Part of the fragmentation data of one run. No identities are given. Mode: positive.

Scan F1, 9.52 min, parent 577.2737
ProductMz | 421.237 | 433.201 | 433.245 | 447.220 | 448.217 | 460.231 | 461.232 | 462.225 | 462.258 | 474.247 | 521.255 | 521.296 | 522.263 | 533.267 | 534.259 | 549.289 | 550.290 | 561.284 | 562.290 | 574.447 | 575.383 | 577.281
Relative | 11 | 7 | 10 | 11 | 6 | 14 | 11 | 6 | 9 | 6 | 10 | 8 | 8 | 10 | 11 | 18 | 12 | 49 | 20 | 9 | 11 | 100

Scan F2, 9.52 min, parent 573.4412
ProductMz | 205.106 | 226.950 | 243.109 | 347.256 | 421.234 | 433.196 | 447.218 | 464.209 | 473.213 | 474.305 | 475.218 | 521.263 | 521.291 | 524.451 | 530.549 | 531.242 | 549.279 | 550.283 | 557.215 | 561.320 | 571.301 | 573.448
Relative | 14 | 12 | 12 | 12 | 19 | 12 | 16 | 11 | 12 | 11 | 15 | 16 | 25 | 11 | 12 | 13 | 45 | 21 | 11 | 12 | 11 | 100

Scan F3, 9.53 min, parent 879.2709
ProductMz | 116.051 | 128.143 | 172.116 | 203.110 | 268.029 | 343.144 | 405.314 | 419.311 | 442.275 | 450.341 | 455.272 | 469.304 | 471.105 | 471.233 | 472.111 | 473.104 | 474.109 | 475.103 | 511.389 | 522.598 | 560.325 | 566.892
Relative | 5 | 5 | 17 | 5 | 6 | 8 | 5 | 5 | 5 | 5 | 5 | 5 | 100 | 6 | 21 | 79 | 7 | 13 | 5 | 7 | 5 | 5

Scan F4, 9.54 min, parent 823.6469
ProductMz | 137.136 | 156.104 | 185.146 | 233.083 | 254.202 | 383.265 | 404.320 | 414.877 | 415.310 | 420.885 | 423.325 | 424.325 | 425.334 | 441.331 | 442.841 | 443.297 | 505.246 | 523.376 | 777.371 | 821.448 | 821.602 | 823.644
Relative | 7 | 11 | 7 | 7 | 7 | 9 | 18 | 7 | 7 | 9 | 100 | 37 | 13 | 10 | 7 | 9 | 10 | 8 | 7 | 7 | 10 | 16

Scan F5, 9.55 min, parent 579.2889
ProductMz | 433.245 | 449.241 | 450.242 | 460.225 | 461.232 | 476.213 | 477.264 | 493.253 | 521.261 | 523.310 | 533.260 | 534.267 | 549.288 | 550.233 | 550.290 | 561.288 | 562.288 | 563.298 | 576.435 | 576.486 | 577.278 | 577.373
Relative | 18 | 11 | 11 | 19 | 28 | 11 | 10 | 10 | 15 | 14 | 11 | 12 | 17 | 13 | 11 | 100 | 37 | 16 | 11 | 12 | 74 | 14

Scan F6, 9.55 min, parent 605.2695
ProductMz | 171.145 | 245.230 | 265.962 | 294.896 | 430.220 | 477.224 | 485.238 | 486.226 | 488.210 | 489.244 | 503.276 | 505.257 | 515.242 | 516.254 | 531.236 | 532.241 | 533.247 | 559.238 | 602.437 | 603.396 | 603.435 | 605.278
Relative | 9 | 8 | 8 | 8 | 8 | 11 | 16 | 11 | 9 | 10 | 9 | 8 | 12 | 10 | 24 | 26 | 15 | 17 | 10 | 11 | 11 | 100

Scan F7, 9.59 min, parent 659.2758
ProductMz | 499.212 | 522.206 | 537.228 | 538.225 | 539.199 | 540.211 | 569.258 | 585.246 | 586.249 | 587.264 | 595.234 | 599.265 | 600.268 | 613.240 | 614.243 | 615.304 | 627.256 | 628.263 | 641.275 | 642.273 | 657.371 | 659.285
Relative | 3 | 2 | 4 | 6 | 3 | 2 | 3 | 13 | 5 | 3 | 2 | 7 | 2 | 4 | 6 | 2 | 3 | 3 | 6 | 3 | 2 | 100

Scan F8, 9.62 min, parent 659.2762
ProductMz | 526.200 | 537.227 | 538.229 | 539.208 | 569.255 | 570.255 | 583.269 | 585.248 | 586.253 | 587.259 | 599.262 | 600.265 | 609.247 | 613.243 | 614.241 | 619.297 | 627.257 | 628.260 | 641.274 | 642.278 | 643.276 | 659.284
Relative | 2 | 6 | 2 | 2 | 2 | 2 | 2 | 12 | 7 | 4 | 6 | 3 | 2 | 5 | 2 | 2 | 4 | 2 | 7 | 3 | 2 | 100

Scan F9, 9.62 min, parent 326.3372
ProductMz | 48.001 | 102.094 | 109.097 | 130.120 | 130.865 | 144.136 | 158.157 | 171.074 | 172.172 | 187.221 | 196.111 | 237.076 | 243.897 | 251.126 | 256.263 | 256.300 | 257.269 | 279.241 | 281.183 | 285.269 | 324.251 | 326.342
Relative | 2 | 3 | 2 | 2 | 2 | 2 | 3 | 2 | 2 | 2 | 1 | 1 | 2 | 2 | 15 | 1 | 2 | 2 | 2 | 1 | 2 | 100

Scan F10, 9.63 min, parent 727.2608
ProductMz | 145.107 | 305.881 | 367.322 | 404.312 | 560.263 | 585.251 | 599.264 | 600.258 | 607.231 | 608.230 | 613.248 | 621.244 | 623.248 | 627.239 | 641.268 | 659.283 | 660.285 | 661.286 | 681.264 | 682.281 | 683.264 | 727.252
Relative | 7 | 6 | 6 | 8 | 6 | 10 | 11 | 7 | 22 | 9 | 11 | 34 | 8 | 8 | 8 | 100 | 46 | 15 | 24 | 20 | 7 | 9

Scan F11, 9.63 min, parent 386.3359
ProductMz | 105.069 | 107.088 | 109.116 | 110.103 | 122.096 | 161.129 | 213.164 | 239.085 | 245.188 | 264.068 | 291.083 | 303.269 | 308.095 | 309.096 | 318.877 | 334.076 | 342.237 | 348.322 | 349.324 | 353.697 | 367.339 | 371.223
Relative | 98 | 24 | 23 | 28 | 47 | 21 | 27 | 30 | 22 | 31 | 21 | 22 | 24 | 31 | 30 | 28 | 24 | 100 | 27 | 27 | 49 | 49

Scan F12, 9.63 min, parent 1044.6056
ProductMz | 156.024 | 362.921 | 450.410 | 451.281 | 539.214 | 600.260 | 613.241 | 614.240 | 623.274 | 627.260 | 629.206 | 637.303 | 638.309 | 659.284 | 660.286 | 661.286 | 1042.776
Relative | 2 | 2 | 2 | 2 | 3 | 2 | 5 | 3 | 2 | 2 | 3 | 2 | 4 | 100 | 55 | 17 | 3

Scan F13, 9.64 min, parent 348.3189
ProductMz | 113.129 | 121.103 | 144.090 | 218.173 | 230.123 | 313.847 | 325.170 | 329.205 | 331.198 | 346.362 | 348.323
Relative | 4 | 5 | 5 | 5 | 4 | 5 | 4 | 4 | 4 | 6 | 100

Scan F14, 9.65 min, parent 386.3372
ProductMz | 103.053 | 105.070 | 107.076 | 121.099 | 123.096 | 145.098 | 146.118 | 204.135 | 213.178 | 243.124 | 256.233 | 266.074 | 271.100 | 294.082 | 301.093 | 328.195 | 348.322 | 364.308 | 369.657 | 384.203 | 384.310 | 386.342
Relative | 4 | 23 | 5 | 4 | 4 | 4 | 4 | 7 | 4 | 4 | 4 | 4 | 4 | 5 | 6 | 4 | 34 | 4 | 4 | 6 | 4 | 100

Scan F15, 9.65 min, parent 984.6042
ProductMz | 583.271 | 585.248 | 599.259 | 613.243 | 627.256 | 659.283 | 660.287 | 661.292 | 662.292
Relative | 2 | 3 | 2 | 3 | 2 | 100 | 40 | 17 | 4

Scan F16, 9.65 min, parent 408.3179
ProductMz | 154.994 | 161.131 | 168.063 | 172.120 | 187.153 | 204.089 | 208.121 | 223.149 | 252.883 | 257.269 | 283.202 | 301.082 | 307.236 | 324.101 | 324.295 | 336.331 | 348.328 | 363.381 | 393.342 | 405.236 | 406.399 | 408.322
Relative | 6 | 7 | 6 | 8 | 6 | 6 | 6 | 7 | 5 | 6 | 7 | 5 | 7 | 5 | 7 | 6 | 5 | 7 | 7 | 6 | 6 | 100

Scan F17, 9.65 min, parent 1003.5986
ProductMz | 175.070 | 226.952 | 309.224 | 348.322 | 495.652 | 498.914 | 500.244 | 557.262 | 585.248 | 595.344 | 637.241 | 642.280 | 643.221 | 659.283 | 659.393 | 660.289 | 660.915 | 661.286 | 662.294 | 714.213 | 907.225 | 1001.516
Relative | 3 | 3 | 2 | 3 | 2 | 3 | 2 | 2 | 5 | 3 | 3 | 3 | 2 | 100 | 3 | 43 | 3 | 16 | 5 | 2 | 2 | 3

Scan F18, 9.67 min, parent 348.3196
ProductMz | 127.163 | 129.988 | 163.075 | 164.854 | 191.108 | 204.112 | 210.092 | 229.813 | 249.185 | 253.064 | 288.178 | 296.257 | 304.029 | 306.926 | 322.713 | 325.041 | 330.033 | 341.321 | 343.018 | 346.307 | 346.341
Relative | 58 | 56 | 75 | 58 | 65 | 64 | 77 | 52 | 56 | 100 | 55 | 77 | 62 | 80 | 61 | 54 | 65 | 72 | 72 | 87 | 39

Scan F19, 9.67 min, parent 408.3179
ProductMz | 135.079 | 148.995 | 178.040 | 181.157 | 205.083 | 227.027 | 249.254 | 263.270 | 306.278 | 327.341 | 337.318 | 343.225 | 348.313 | 351.302 | 365.296 | 405.322 | 406.223 | 406.321
Relative | 100 | 88 | 69 | 60 | 62 | 83 | 83 | 78 | 76 | 86 | 65 | 83 | 57 | 64 | 78 | 81 | 93 | 59

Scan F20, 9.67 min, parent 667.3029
ProductMz | 144.995 | 189.069 | 205.160 | 373.412 | 417.228 | 422.243 | 449.255 | 465.229 | 503.249 | 522.294 | 523.271 | 549.284 | 551.291 | 599.362 | 623.325 | 624.323 | 625.325 | 649.303 | 649.506 | 665.370 | 665.433 | 667.311
Relative | 10 | 11 | 11 | 13 | 11 | 15 | 10 | 13 | 17 | 14 | 12 | 24 | 10 | 10 | 44 | 14 | 12 | 12 | 11 | 16 | 16 | 100

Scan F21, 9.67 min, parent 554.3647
ProductMz | 133.987 | 155.175 | 162.062 | 166.976 | 236.930 | 254.290 | 311.299 | 371.224 | 477.313 | 493.293 | 501.317 | 519.327 | 542.937 | 543.885 | 544.394 | 551.351 | 551.858 | 551.896 | 552.359 | 552.402 | 552.638 | 554.373
Relative | 7 | 6 | 6 | 6 | 7 | 9 | 9 | 6 | 6 | 7 | 6 | 6 | 6 | 7 | 6 | 26 | 7 | 8 | 13 | 16 | 7 | 100

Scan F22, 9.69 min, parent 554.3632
ProductMz | 111.121 | 145.969 | 175.162 | 235.092 | 265.166 | 276.147 | 276.908 | 314.256 | 330.941 | 333.182 | 412.266 | 508.543 | 516.347 | 518.849 | 524.355 | 528.959 | 543.563 | 544.375 | 551.358 | 552.237 | 552.362 | 552.840
Relative | 20 | 19 | 19 | 21 | 33 | 27 | 20 | 37 | 20 | 19 | 20 | 19 | 22 | 20 | 22 | 19 | 28 | 19 | 100 | 22 | 50 | 23

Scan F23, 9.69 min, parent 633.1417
ProductMz | 200.123 | 227.144 | 283.051 | 371.103 | 373.098 | 374.104 | 378.173 | 466.230 | 503.243 | 515.243 | 535.271 | 545.250 | 559.273 | 565.273 | 573.248 | 587.270 | 599.279 | 619.284 | 631.289 | 631.358 | 631.438 | 633.151
Relative | 12 | 12 | 11 | 18 | 14 | 14 | 11 | 11 | 24 | 13 | 16 | 45 | 38 | 21 | 23 | 12 | 11 | 18 | 54 | 15 | 34 | 100

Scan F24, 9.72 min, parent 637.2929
ProductMz | 329.243 | 422.243 | 459.212 | 486.201 | 514.229 | 545.257 | 546.251 | 559.271 | 560.276 | 565.287 | 569.316 | 573.248 | 574.249 | 576.260 | 587.271 | 591.256 | 619.297 | 620.294 | 634.149 | 635.149 | 635.497 | 637.302
Relative | 14 | 11 | 14 | 10 | 12 | 34 | 25 | 32 | 15 | 20 | 11 | 13 | 18 | 11 | 14 | 11 | 33 | 18 | 35 | 49 | 15 | 100

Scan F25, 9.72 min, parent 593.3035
ProductMz | 130.097 | 145.108 | 172.125 | 194.110 | 213.060 | 242.206 | 249.134 | 327.190 | 409.237 | 435.222 | 464.222 | 477.227 | 478.235 | 503.356 | 525.290 | 531.599 | 537.290 | 547.310 | 565.277 | 590.523 | 591.395 | 591.791
Relative | 30 | 28 | 27 | 25 | 26 | 27 | 28 | 29 | 57 | 37 | 27 | 57 | 34 | 34 | 40 | 30 | 100 | 29 | 38 | 34 | 48 | 28

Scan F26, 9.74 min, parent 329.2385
ProductMz | 69.912 | 107.994 | 158.022 | 177.149 | 179.085 | 187.232 | 212.151 | 214.879 | 216.203 | 240.265 | 253.134 | 262.138 | 262.893 | 267.278 | 268.270 | 279.102 | 286.279 | 287.283 | 326.349 | 327.228 | 327.349 | 329.243
Relative | 6 | 7 | 6 | 7 | 7 | 9 | 8 | 6 | 6 | 6 | 7 | 7 | 6 | 7 | 11 | 6 | 21 | 7 | 7 | 7 | 7 | 100

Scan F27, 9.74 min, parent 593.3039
ProductMz | 122.100 | 210.116 | 240.124 | 243.115 | 253.118 | 347.181 | 363.253 | 405.297 | 409.238 | 463.213 | 466.265 | 468.718 | 503.267 | 509.282 | 520.267 | 529.395 | 536.273 | 537.285 | 538.294 | 551.312 | 566.304 | 591.412
Relative | 32 | 33 | 31 | 32 | 30 | 32 | 30 | 30 | 43 | 36 | 31 | 33 | 34 | 42 | 32 | 33 | 61 | 100 | 67 | 31 | 34 | 49

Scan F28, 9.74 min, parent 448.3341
ProductMz | 109.099 | 123.087 | 135.121 | 141.122 | 169.022 | 177.987 | 219.242 | 244.103 | 247.134 | 309.185 | 323.228 | 347.119 | 363.264 | 366.338 | 367.342 | 403.302 | 403.365 | 409.213 | 420.306 | 445.340 | 446.324 | 446.370
Relative | 9 | 8 | 9 | 8 | 9 | 9 | 9 | 8 | 8 | 9 | 11 | 8 | 8 | 100 | 29 | 8 | 8 | 10 | 8 | 13 | 8 | 8

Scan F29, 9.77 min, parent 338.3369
ProductMz | 130.124 | 142.067 | 197.002 | 203.033 | 212.935 | 254.281 | 256.264 | 257.268 | 298.313 | 299.314 | 300.217 | 307.303 | 323.110 | 323.222 | 336.219 | 338.341
Relative | 6 | 4 | 5 | 6 | 4 | 4 | 37 | 5 | 5 | 3 | 4 | 5 | 5 | 5 | 5 | 100

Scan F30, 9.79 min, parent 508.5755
ProductMz | 156.009 | 184.892 | 186.087 | 207.040 | 221.135 | 231.097 | 240.275 | 254.154 | 257.268 | 265.140 | 270.314 | 276.164 | 284.293 | 301.218 | 373.209 | 373.436 | 427.181 | 462.380 | 499.868 | 505.363 | 505.516 | 508.582
Relative | 4 | 3 | 2 | 3 | 3 | 2 | 3 | 4 | 2 | 2 | 4 | 4 | 3 | 3 | 4 | 3 | 2 | 3 | 3 | 3 | 3 | 100

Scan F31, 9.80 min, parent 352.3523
ProductMz | 109.097 | 123.083 | 142.122 | 145.091 | 148.076 | 158.964 | 191.180 | 198.194 | 212.201 | 265.183 | 267.153 | 293.282 | 303.228 | 313.185 | 318.675 | 331.213 | 333.357 | 345.397 | 349.202 | 349.425 | 350.192 | 350.237
Relative | 35 | 36 | 37 | 38 | 35 | 39 | 35 | 34 | 43 | 43 | 33 | 33 | 34 | 33 | 45 | 41 | 36 | 35 | 42 | 34 | 100 | 38

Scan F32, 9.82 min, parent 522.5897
ProductMz | 147.078 | 172.097 | 173.078 | 184.887 | 254.288 | 263.155 | 270.322 | 279.036 | 321.867 | 351.695 | 372.795 | 421.475 | 434.331 | 445.396 | 456.362 | 464.527 | 470.824 | 519.319 | 519.414 | 519.501 | 520.414 | 520.578
Relative | 18 | 16 | 16 | 20 | 21 | 15 | 21 | 16 | 19 | 14 | 18 | 22 | 15 | 15 | 15 | 17 | 24 | 21 | 100 | 15 | 58 | 30

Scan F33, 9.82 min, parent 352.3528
ProductMz | 156.144 | 158.964 | 169.984 | 170.158 | 197.212 | 208.038 | 208.952 | 233.202 | 254.250 | 285.176 | 285.902 | 295.289 | 310.694 | 312.278 | 313.296 | 332.301 | 335.330 | 349.184 | 349.307 | 350.200 | 350.356 | 352.358
Relative | 5 | 5 | 5 | 5 | 5 | 6 | 4 | 5 | 5 | 5 | 5 | 4 | 5 | 6 | 6 | 5 | 6 | 8 | 5 | 14 | 5 | 100

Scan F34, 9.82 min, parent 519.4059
ProductMz | 108.083 | 133.983 | 168.875 | 270.314 | 360.294 | 378.302 | 453.344 | 454.328 | 455.341 | 456.370 | 476.237 | 477.093 | 479.082 | 488.845 | 501.559 | 505.337 | 507.702 | 516.369 | 517.223 | 517.387 | 517.846 | 519.413
Relative | 5 | 6 | 7 | 8 | 5 | 6 | 5 | 5 | 5 | 5 | 5 | 5 | 5 | 7 | 6 | 5 | 6 | 6 | 9 | 100 | 6 | 68

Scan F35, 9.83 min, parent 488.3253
ProductMz | 163.111 | 176.131 | 281.211 | 319.141 | 351.202 | 351.232 | 416.411 | 420.899 | 426.332 | 429.343 | 444.321 | 446.437 | 477.353 | 477.860 | 478.350 | 485.213 | 485.284 | 485.355 | 485.793 | 485.842 | 486.348 | 486.783
Relative | 46 | 40 | 45 | 40 | 39 | 46 | 45 | 36 | 36 | 78 | 37 | 43 | 55 | 67 | 46 | 40 | 100 | 58 | 84 | 50 | 37 | 53

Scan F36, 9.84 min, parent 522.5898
ProductMz | 135.116 | 173.132 | 254.110 | 255.177 | 283.283 | 287.064 | 298.316 | 327.928 | 330.843 | 339.167 | 441.301 | 455.369 | 457.361 | 480.113 | 485.361 | 488.316 | 519.409 | 520.221 | 520.413 | 520.576 | 520.698 | 522.597
Relative | 3 | 3 | 3 | 3 | 3 | 3 | 3 | 4 | 3 | 3 | 4 | 4 | 3 | 3 | 3 | 3 | 17 | 3 | 13 | 4 | 3 | 100

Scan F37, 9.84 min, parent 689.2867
ProductMz | 111.047 | 257.177 | 296.189 | 324.177 | 337.106 | 419.258 | 438.258 | 509.761 | 521.247 | 521.298 | 549.285 | 550.291 | 550.359 | 571.271 | 587.274 | 599.262 | 670.463 | 685.442 | 686.343 | 687.276 | 687.404 | 689.296
Relative | 10 | 9 | 10 | 10 | 9 | 10 | 9 | 9 | 8 | 10 | 36 | 31 | 9 | 14 | 11 | 12 | 9 | 10 | 10 | 19 | 9 | 100

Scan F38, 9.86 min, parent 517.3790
ProductMz | 107.967 | 160.135 | 201.014 | 201.070 | 226.951 | 230.105 | 285.031 | 316.228 | 345.148 | 353.316 | 372.179 | 379.901 | 396.308 | 453.334 | 463.278 | 473.346 | 497.177 | 498.399 | 503.321 | 514.314 | 515.312 | 515.377
Relative | 40 | 39 | 46 | 39 | 100 | 44 | 40 | 42 | 42 | 39 | 44 | 37 | 51 | 59 | 44 | 46 | 40 | 50 | 56 | 38 | 75 | 63

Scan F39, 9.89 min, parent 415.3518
ProductMz | 109.064 | 123.117 | 135.114 | 147.121 | 148.125 | 175.116 | 175.150 | 177.172 | 183.121 | 224.146 | 239.185 | 257.241 | 261.253 | 271.207 | 301.141 | 311.279 | 350.195 | 355.306 | 397.349 | 412.347 | 413.266 | 415.357
Relative | 7 | 6 | 6 | 6 | 6 | 9 | 7 | 6 | 6 | 6 | 6 | 6 | 6 | 6 | 6 | 6 | 6 | 6 | 16 | 10 | 12 | 100

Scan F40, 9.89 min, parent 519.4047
ProductMz | 175.961 | 188.102 | 207.106 | 243.984 | 247.203 | 270.315 | 281.070 | 298.340 | 336.854 | 347.133 | 383.950 | 385.281 | 459.342 | 476.327 | 481.366 | 485.291 | 488.848 | 517.130 | 517.220 | 517.323 | 517.382 | 519.412
Relative | 11 | 12 | 10 | 10 | 10 | 16 | 9 | 10 | 10 | 10 | 10 | 10 | 9 | 9 | 9 | 10 | 15 | 13 | 12 | 16 | 44 | 100

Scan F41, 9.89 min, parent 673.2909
ProductMz | 238.255 | 316.165 | 349.235 | 444.230 | 499.212 | 521.199 | 539.204 | 581.298 | 584.262 | 587.266 | 599.258 | 600.271 | 601.267 | 609.247 | 610.254 | 614.345 | 627.257 | 628.262 | 633.304 | 655.292 | 671.444 | 671.510
Relative | 35 | 33 | 35 | 46 | 42 | 42 | 49 | 39 | 36 | 33 | 100 | 79 | 51 | 40 | 33 | 34 | 44 | 49 | 35 | 94 | 42 | 44

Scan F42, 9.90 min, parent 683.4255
ProductMz | 129.069 | 163.113 | 188.077 | 227.193 | 259.112 | 260.090 | 339.299 | 340.128 | 391.151 | 395.212 | 442.259 | 470.572 | 566.158 | 579.289 | 613.334 | 635.448 | 679.426 | 681.266 | 681.337 | 681.438 | 681.497 | 683.435
Relative | 11 | 11 | 11 | 12 | 12 | 11 | 12 | 11 | 11 | 10 | 12 | 10 | 12 | 14 | 13 | 12 | 11 | 10 | 13 | 15 | 16 | 100

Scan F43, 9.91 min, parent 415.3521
ProductMz | 123.078 | 123.117 | 127.055 | 135.116 | 136.901 | 149.102 | 155.088 | 158.117 | 159.122 | 161.099 | 162.141 | 163.151 | 165.137 | 182.115 | 189.167 | 215.179 | 289.231 | 308.099 | 312.245 | 397.341 | 413.273 | 415.358
Relative | 6 | 6 | 6 | 9 | 6 | 7 | 6 | 6 | 6 | 10 | 7 | 7 | 7 | 6 | 7 | 6 | 6 | 7 | 6 | 17 | 19 | 100

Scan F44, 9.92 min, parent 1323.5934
ProductMz | 673.301 | 674.303 | 675.306 | 676.306 | 1323.611
Relative | 100 | 46 | 10 | 3 | 10

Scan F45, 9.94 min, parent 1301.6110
ProductMz | 559.270 | 633.307 | 634.311 | 635.310 | 651.319 | 652.322 | 653.323
Relative | 3 | 16 | 7 | 2 | 100 | 46 | 11

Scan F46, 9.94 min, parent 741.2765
ProductMz | 430.922 | 528.210 | 537.233 | 583.268 | 599.262 | 600.268 | 601.267 | 605.252 | 609.246 | 621.245 | 622.249 | 623.241 | 627.255 | 628.263 | 651.259 | 652.254 | 655.290 | 673.296 | 674.302 | 675.307 | 695.270 | 696.281
Relative | 6 | 5 | 8 | 6 | 16 | 9 | 7 | 5 | 6 | 34 | 16 | 7 | 12 | 14 | 10 | 6 | 6 | 100 | 47 | 10 | 33 | 9

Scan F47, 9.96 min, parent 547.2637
ProductMz | 266.062 | 420.235 | 461.193 | 473.195 | 475.210 | 476.220 | 476.269 | 477.226 | 487.246 | 488.255 | 491.247 | 504.252 | 515.245 | 516.254 | 517.256 | 519.271 | 520.280 | 532.248 | 534.254 | 545.336 | 545.419 | 547.272
Relative | 2 | 2 | 2 | 3 | 2 | 7 | 2 | 2 | 4 | 3 | 2 | 6 | 3 | 2 | 2 | 3 | 2 | 3 | 2 | 3 | 3 | 100

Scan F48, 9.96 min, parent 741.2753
ProductMz | 537.222 | 559.194 | 562.232 | 583.268 | 599.261 | 600.257 | 600.281 | 601.271 | 621.247 | 622.250 | 623.247 | 627.253 | 628.260 | 633.246 | 651.254 | 673.296 | 674.301 | 675.298 | 695.283 | 696.280 | 697.285 | 738.518
Relative | 11 | 7 | 7 | 9 | 18 | 11 | 6 | 10 | 41 | 21 | 7 | 15 | 8 | 7 | 7 | 100 | 50 | 15 | 22 | 11 | 9 | 6

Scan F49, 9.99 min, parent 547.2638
ProductMz | 447.180 | 448.182 | 460.219 | 461.195 | 473.196 | 474.206 | 475.212 | 476.222 | 477.220 | 487.246 | 488.223 | 489.225 | 504.253 | 505.257 | 515.241 | 516.253 | 517.257 | 518.248 | 519.272 | 520.282 | 532.244 | 547.271
Relative | 3 | 4 | 3 | 7 | 8 | 3 | 9 | 11 | 3 | 6 | 6 | 4 | 8 | 2 | 4 | 7 | 7 | 3 | 4 | 3 | 7 | 100

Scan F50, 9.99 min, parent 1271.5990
ProductMz | 226.959 | 547.170 | 559.276 | 560.266 | 619.296 | 620.294 | 621.226 | 621.307 | 622.310 | 623.311 | 624.315 | 633.310 | 634.303 | 643.293 | 651.319 | 652.320 | 653.319 | 673.293 | 674.304 | 709.221 | 737.208 | 738.223
Relative | 2 | 2 | 3 | 3 | 3 | 3 | 4 | 100 | 52 | 14 | 4 | 14 | 10 | 3 | 58 | 26 | 11 | 5 | 9 | 7 | 5 | 2

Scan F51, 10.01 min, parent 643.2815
ProductMz | 107.084 | 129.989 | 183.099 | 227.117 | 264.256 | 265.961 | 286.902 | 331.232 | 343.195 | 402.230 | 402.857 | 424.146 | 455.732 | 483.223 | 527.218 | 539.242 | 553.328 | 639.408 | 640.410 | 641.411 | 641.628 | 643.290
Relative | 2 | 2 | 2 | 2 | 2 | 2 | 2 | 2 | 2 | 2 | 2 | 2 | 2 | 3 | 2 | 4 | 2 | 3 | 4 | 5 | 2 | 100

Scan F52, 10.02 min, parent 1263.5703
ProductMz | 226.949 | 276.018 | 277.133 | 344.077 | 471.341 | 496.401 | 526.924 | 621.306 | 622.311 | 643.046 | 643.290 | 643.446 | 644.292 | 645.300 | 651.315 | 651.451 | 690.300 | 693.323 | 735.178 | 790.488 | 1076.098 | 1263.580
Relative | 4 | 4 | 5 | 3 | 3 | 3 | 4 | 11 | 5 | 5 | 100 | 3 | 34 | 9 | 4 | 3 | 3 | 4 | 3 | 3 | 4 | 7

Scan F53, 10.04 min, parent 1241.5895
ProductMz | 225.112 | 337.183 | 343.254 | 403.236 | 422.876 | 425.253 | 430.931 | 448.841 | 471.116 | 569.256 | 593.331 | 621.208 | 621.305 | 621.588 | 622.311 | 623.312 | 624.318 | 645.291 | 646.492 | 676.743 | 700.505 | 1218.146
Relative | 4 | 4 | 4 | 4 | 4 | 4 | 4 | 4 | 4 | 4 | 4 | 4 | 100 | 4 | 46 | 6 | 11 | 5 | 4 | 4 | 4 | 5

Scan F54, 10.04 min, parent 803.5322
ProductMz | 164.042 | 189.015 | 226.950 | 301.140 | 302.143 | 328.909 | 391.297 | 396.241 | 413.267 | 414.270 | 415.268 | 418.327 | 430.909 | 495.298
Relative | 2 | 3 | 3 | 13 | 4 | 2 | 2 | 2 | 100 | 31 | 7 | 3 | 2 | 4

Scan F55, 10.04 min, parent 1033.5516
ProductMz | 226.951 | 253.114 | 357.171 | 359.262 | 427.130 | 453.360 | 464.264 | 475.259 | 520.620 | 540.126 | 563.257 | 567.400 | 577.288 | 631.200 | 643.286 | 644.295 | 645.296 | 646.313 | 646.375 | 646.426 | 702.735 | 757.440
Relative | 9 | 8 | 7 | 6 | 7 | 6 | 6 | 7 | 6 | 6 | 10 | 10 | 7 | 6 | 100 | 53 | 23 | 11 | 6 | 8 | 6 | 8

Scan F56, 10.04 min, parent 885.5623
ProductMz | 167.077 | 184.892 | 189.110 | 197.927 | 226.954 | 413.266 | 414.267 | 418.325 | 454.322 | 456.850 | 473.088 | 480.235 | 489.371 | 492.399 | 494.575 | 495.300 | 496.302 | 497.304 | 522.591 | 562.588 | 815.530 | 885.575
Relative | 3 | 3 | 3 | 4 | 5 | 39 | 6 | 3 | 3 | 3 | 3 | 3 | 3 | 3 | 3 | 100 | 31 | 8 | 4 | 3 | 3 | 6

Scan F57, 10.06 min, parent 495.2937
ProductMz | 226.949 | 242.287 | 288.931 | 297.121 | 350.102 | 362.921 | 364.916 | 425.142 | 437.242 | 450.504 | 451.277 | 453.783 | 454.988 | 462.276 | 463.289 | 463.779 | 476.356 | 492.548 | 493.225 | 493.312 | 493.358 | 495.300
Relative | 6 | 4 | 2 | 2 | 2 | 5 | 3 | 3 | 3 | 3 | 4 | 4 | 3 | 3 | 3 | 3 | 3 | 3 | 2 | 6 | 3 | 100

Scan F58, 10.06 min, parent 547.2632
ProductMz | 413.271 | 435.258 | 436.257 | 447.216 | 462.202 | 473.197 | 474.196 | 475.213 | 476.222 | 487.222 | 488.222 | 491.241 | 504.254 | 505.253 | 516.253 | 517.250 | 518.269 | 519.267 | 520.247 | 521.290 | 522.292 | 547.269
Relative | 7 | 8 | 6 | 13 | 7 | 19 | 10 | 12 | 16 | 6 | 9 | 5 | 6 | 5 | 11 | 12 | 8 | 6 | 7 | 15 | 7 | 100

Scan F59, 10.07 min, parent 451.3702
ProductMz | 110.976 | 130.063 | 135.114 | 159.966 | 178.994 | 207.157 | 299.135 | 301.183 | 345.215 | 351.697 | 377.330 | 381.326 | 385.183 | 385.246 | 408.307 | 413.265 | 413.346 | 414.276 | 414.353 | 449.266 | 449.309 | 449.361
Relative | 15 | 13 | 14 | 13 | 11 | 16 | 12 | 16 | 15 | 12 | 11 | 13 | 13 | 12 | 14 | 100 | 35 | 13 | 11 | 13 | 24 | 43

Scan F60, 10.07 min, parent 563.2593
ProductMz | 219.096 | 222.938 | 226.950 | 345.178 | 430.920 | 475.213 | 476.252 | 479.246 | 480.244 | 489.229 | 492.216 | 503.244 | 504.249 | 505.259 | 507.246 | 515.317 | 532.249 | 536.301 | 560.463 | 561.328 | 561.402 | 563.262
Relative | 18 | 11 | 11 | 10 | 19 | 18 | 11 | 16 | 16 | 12 | 26 | 58 | 48 | 22 | 21 | 12 | 13 | 13 | 11 | 15 | 26 | 100

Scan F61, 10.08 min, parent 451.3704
ProductMz | 107.084 | 125.133 | 127.015 | 147.114 | 294.165 | 316.983 | 317.852 | 341.281 | 360.225 | 365.164 | 376.349 | 401.339 | 405.319 | 411.180 | 413.268 | 413.340 | 414.265 | 419.246 | 431.267 | 449.196 | 449.367 | 451.377
Relative | 10 | 9 | 11 | 9 | 10 | 9 | 9 | 11 | 9 | 9 | 9 | 9 | 10 | 9 | 21 | 16 | 10 | 9 | 9 | 9 | 20 | 100

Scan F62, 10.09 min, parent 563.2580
ProductMz | 173.080 | 189.124 | 226.950 | 283.069 | 294.941 | 301.128 | 362.934 | 420.227 | 477.225 | 477.271 | 488.217 | 489.213 | 491.214 | 492.218 | 503.241 | 504.250 | 505.254 | 529.317 | 532.251 | 532.857 | 561.314 | 563.266
Relative | 13 | 12 | 14 | 13 | 22 | 12 | 24 | 13 | 16 | 14 | 15 | 16 | 14 | 14 | 41 | 58 | 26 | 15 | 14 | 13 | 28 | 100

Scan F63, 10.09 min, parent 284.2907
ProductMz | 109.031 | 114.980 | 123.056 | 127.013 | 131.128 | 146.083 | 150.049 | 175.147 | 180.133 | 187.178 | 189.839 | 191.970 | 193.224 | 247.253 | 250.166 | 258.257 | 259.168 | 266.282 | 275.698
Relative | 63 | 64 | 67 | 55 | 73 | 67 | 72 | 76 | 93 | 57 | 55 | 58 | 70 | 84 | 100 | 63 | 76 | 76 | 72

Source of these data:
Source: Cyanobacteria
MS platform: maXis
Preparation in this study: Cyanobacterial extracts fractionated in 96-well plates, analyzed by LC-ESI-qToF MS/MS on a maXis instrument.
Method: LC-ESI-qToF MS/MS, maXis
Study: Cyanobacteria
